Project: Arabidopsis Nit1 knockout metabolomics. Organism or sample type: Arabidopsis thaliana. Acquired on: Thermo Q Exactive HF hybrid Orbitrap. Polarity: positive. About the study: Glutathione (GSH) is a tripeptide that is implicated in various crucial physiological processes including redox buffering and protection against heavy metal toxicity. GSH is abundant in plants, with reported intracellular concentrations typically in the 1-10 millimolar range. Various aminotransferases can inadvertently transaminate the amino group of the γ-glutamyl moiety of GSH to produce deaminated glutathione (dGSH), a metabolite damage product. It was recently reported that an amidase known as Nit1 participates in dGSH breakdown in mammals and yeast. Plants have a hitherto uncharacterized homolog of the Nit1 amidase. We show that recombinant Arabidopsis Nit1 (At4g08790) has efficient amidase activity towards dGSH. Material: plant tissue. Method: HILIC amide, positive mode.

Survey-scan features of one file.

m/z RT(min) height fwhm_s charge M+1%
680.4814 0.86 6.4e6 2 1 47
708.5128 0.86 1.3e6 2 1 53
647.4597 0.86 1.3e6 2 1 48
518.3696 0.88 1.3e6 2 1 29
149.0234 0.89 1.6e6 2 - -
364.2699 0.90 2.2e6 2 1 19
259.1909 0.90 1.2e6 2 1 13
347.2434 0.90 9.1e5 2 - -
205.0863 0.91 1.4e6 2 1 14
317.1155 0.91 1.1e6 2 - -
227.2009 0.91 1.7e6 2 1 15
231.1594 0.91 1.3e6 2 - -
88.0759 0.92 3.5e6 10 - -
267.1725 0.92 1.1e6 2 1 11
146.0636 0.94 3.3e6 3 - -
236.1132 0.94 1.0e6 2 - -
230.1755 0.94 9.3e5 2 1 10
338.3423 0.95 5.8e6 2 1 24
871.5742 0.95 2.1e6 2 1 56
235.1479 0.95 1.8e6 2 - -
277.1286 0.95 1.3e6 2 - -
187.1267 0.95 6.9e6 2 - -
237.0696 0.95 5.4e6 2 1 13
228.1962 0.95 4.5e6 2 1 15
244.1911 0.95 3.4e6 2 1 14
95.0493 0.95 1.6e6 2 - -
211.1333 0.95 1.3e6 3 1 13
208.1700 0.95 1.2e6 2 - -
247.2271 0.95 1.2e6 2 - -
209.1540 0.95 1.1e6 4 1 11
158.1542 0.96 5.5e6 2 1 10
192.1386 0.96 2.8e6 2 1 13
223.0539 0.96 2.0e6 2 - -
202.1440 0.96 1.7e6 2 - -
167.1069 0.96 1.2e6 4 1 11
288.2537 0.96 1.1e6 2 1 16
172.1698 0.96 1.1e6 2 - -
153.0912 0.96 1.0e6 4 1 10
185.1175 0.96 9.8e5 2 - -
239.1281 0.97 4.3e6 2 1 13
176.0709 0.97 3.3e6 2 1 11
163.0755 0.97 2.9e6 2 1 9
191.1645 0.97 9.8e5 2 - -
153.1024 0.97 9.6e5 2 - -
332.2800 0.98 6.4e6 2 1 18
130.0653 0.98 3.3e6 2 1 8
217.1073 0.98 3.2e6 2 - -
191.1797 0.98 2.9e6 2 1 14
183.0783 0.98 2.6e6 2 1 7
118.0653 0.98 1.9e6 6 - -
234.1340 0.98 1.7e6 2 - -
169.0861 0.98 1.5e6 2 - -
135.1170 0.98 9.7e5 2 - -
205.0975 0.98 7.9e6 2 1 12
177.1488 0.98 3.0e6 2 1 10
179.0640 0.98 1.2e6 2 - -
376.3063 0.99 1.7e6 2 1 23
235.1544 0.99 9.1e5 2 - -
422.3747 1.00 1.4e6 2 1 24
337.1988 1.00 9.5e5 2 - -
121.0762 1.00 9.1e5 2 - -
201.0661 1.01 3.4e6 2 1 10
92.0370 1.01 1.3e6 4 - -
228.0870 1.01 1.1e6 2 1 9
305.0959 1.01 1.0e6 2 - -
131.1068 1.01 8.3e6 2 - -
73.0649 1.01 6.1e6 2 1 4
225.9783 1.01 1.9e6 2 - -
258.1340 1.01 1.7e6 2 1 11
116.0530 1.01 1.6e6 2 - -
291.0802 1.01 1.3e6 2 - -
117.0912 1.01 1.3e6 2 - -
211.0968 1.01 1.2e6 2 - -
189.1488 1.01 1.1e6 2 - -
109.1014 1.01 1.0e6 2 - -
227.9766 1.01 9.6e5 2 - -
256.2275 1.01 9.3e5 2 - -
107.0704 1.01 9.2e5 1 - -
247.1543 1.02 5.4e6 2 1 14
264.1810 1.02 4.5e6 2 1 13
201.0484 1.02 1.7e6 2 1 12
149.0599 1.02 1.5e6 2 - -
248.1141 1.02 9.1e5 2 - -
180.1596 1.03 4.5e6 2 1 9
131.1068 1.03 3.1e6 2 - -
184.1335 1.03 1.6e6 3 - -
467.1896 1.04 6.5e6 2 1 18
279.1563 1.04 3.7e6 2 - -
272.0543 1.04 2.5e6 2 - -
170.1000 1.04 2.3e6 2 - -
256.0803 1.04 1.7e6 2 - -
432.2385 1.04 1.1e6 2 1 30
415.2123 1.04 9.1e5 2 1 27
239.1281 1.04 3.0e6 2 1 11
256.1546 1.04 1.8e6 2 1 16
273.1236 1.04 1.3e6 2 1 15
453.1739 1.04 9.2e5 2 - -
166.1440 1.05 6.7e6 2 1 7
259.1081 1.05 4.0e6 2 1 16
89.0598 1.05 2.1e6 4 - -
204.1421 1.05 2.0e6 2 - -
214.1804 1.05 1.7e6 3 1 14
146.0603 1.05 1.2e6 2 1 7
187.1153 1.05 1.1e6 2 - -
265.1405 1.05 1.1e6 2 - -
203.0818 1.05 9.5e5 2 - -
183.1018 1.06 3.3e6 2 - -
218.1390 1.06 2.1e6 2 - -
176.0708 1.06 1.4e6 2 - -
262.0747 1.06 1.2e6 4 - -
243.9956 1.07 1.3e6 2 - -
200.1650 1.07 1.1e6 2 - -
172.0970 1.07 1.9e6 2 - -
142.1228 1.07 1.2e6 3 - -
247.1841 1.08 2.5e6 2 1 13
224.1082 1.08 2.4e6 2 1 12
240.0821 1.08 2.2e6 2 1 11
138.1279 1.08 1.7e6 2 - -
309.2275 1.08 1.3e6 2 - -
128.0530 1.09 6.8e6 2 - -
193.0506 1.09 2.1e6 2 - -
237.1093 1.09 1.9e6 2 - -
133.0683 1.09 1.2e6 2 - -
230.0075 1.10 9.7e5 2 - -
214.0335 1.10 9.3e5 2 - -
205.0975 1.10 3.2e6 2 - -
135.1018 1.10 1.7e6 2 - -
111.0918 1.10 1.1e6 4 - -
71.9905 1.11 6.0e6 2 - -
118.0686 1.11 3.1e6 2 - -
200.0178 1.11 2.9e6 2 - -
98.0602 1.11 2.5e6 2 - -
215.9917 1.11 2.0e6 3 - -
182.0272 1.11 1.8e6 2 - -
115.0368 1.11 1.6e6 2 - -
195.0623 1.11 1.1e6 2 - -
223.0937 1.12 3.5e6 4 1 5
130.0653 1.12 1.2e6 4 - -
164.0201 1.12 6.4e6 2 - -
607.2927 1.12 2.0e6 2 1 45
172.1333 1.12 1.8e6 3 - -
105.0371 1.12 1.1e6 2 - -
118.0323 1.13 3.0e6 2 - -
111.1170 1.13 2.8e6 2 - -
80.0496 1.14 5.3e6 1 1 6
180.0690 1.14 3.9e6 2 - -
159.1130 1.14 2.6e6 2 - -
144.0480 1.14 2.0e6 2 - -
230.2119 1.14 1.8e6 2 - -
258.0114 1.14 1.1e6 2 - -
131.0527 1.15 4.1e6 2 1 6
103.0578 1.15 1.8e6 2 - -
193.1438 1.16 6.3e6 2 1 10
116.0708 1.16 4.4e6 1 1 7
210.1704 1.16 1.9e6 2 - -
117.1024 1.16 1.3e6 3 - -
260.0592 1.16 1.2e6 2 1 8
184.1335 1.16 9.6e5 2 - -
138.1127 1.17 4.2e6 2 - -
103.0755 1.17 1.8e6 3 - -
89.0598 1.17 1.5e6 3 - -
216.1961 1.18 3.2e6 2 - -
177.0947 1.18 1.5e6 3 - -
130.0864 1.18 9.5e5 2 - -
527.4035 1.18 9.1e5 2 2 46
144.9824 1.18 2.6e6 8 - -
165.1124 1.18 1.5e6 2 - -
244.1911 1.18 1.1e6 2 - -
205.1372 1.19 3.5e6 2 1 9
96.0809 1.19 2.4e6 2 - -
124.0395 1.19 2.3e6 1 - -
198.0352 1.19 2.2e6 2 - -
161.0789 1.19 2.0e6 2 - -
154.1229 1.19 1.7e6 2 - -
186.1127 1.19 1.3e6 3 1 10
182.0613 1.19 1.2e6 2 - -
115.0578 1.19 1.0e6 2 - -
177.1058 1.19 9.6e5 2 - -
88.0758 1.20 5.4e6 11 - -
126.0915 1.20 3.7e6 2 - -
416.0661 1.20 2.4e6 2 - -
123.1170 1.20 1.3e6 2 - -
146.9805 1.20 1.3e6 7 - -
418.0816 1.20 1.3e6 2 - -
179.0739 1.21 5.3e6 2 - -
321.1669 1.21 1.9e6 2 - -
218.1213 1.21 1.0e6 2 - -
158.0965 1.21 3.2e6 3 - -
184.0196 1.22 6.8e6 2 - -
191.1215 1.22 6.5e6 4 1 9
221.0923 1.22 3.4e6 2 - -
63.9982 1.22 2.7e6 3 - -
131.0330 1.22 2.2e6 3 - -
117.0370 1.22 1.2e6 3 - -
447.3475 1.22 1.0e6 2 - -
62.9903 1.22 9.7e5 2 - -
336.1081 1.22 9.5e5 2 - -
82.0652 1.23 2.5e6 3 - -
219.1051 1.23 2.2e6 2 - -
85.0108 1.23 1.6e6 3 - -
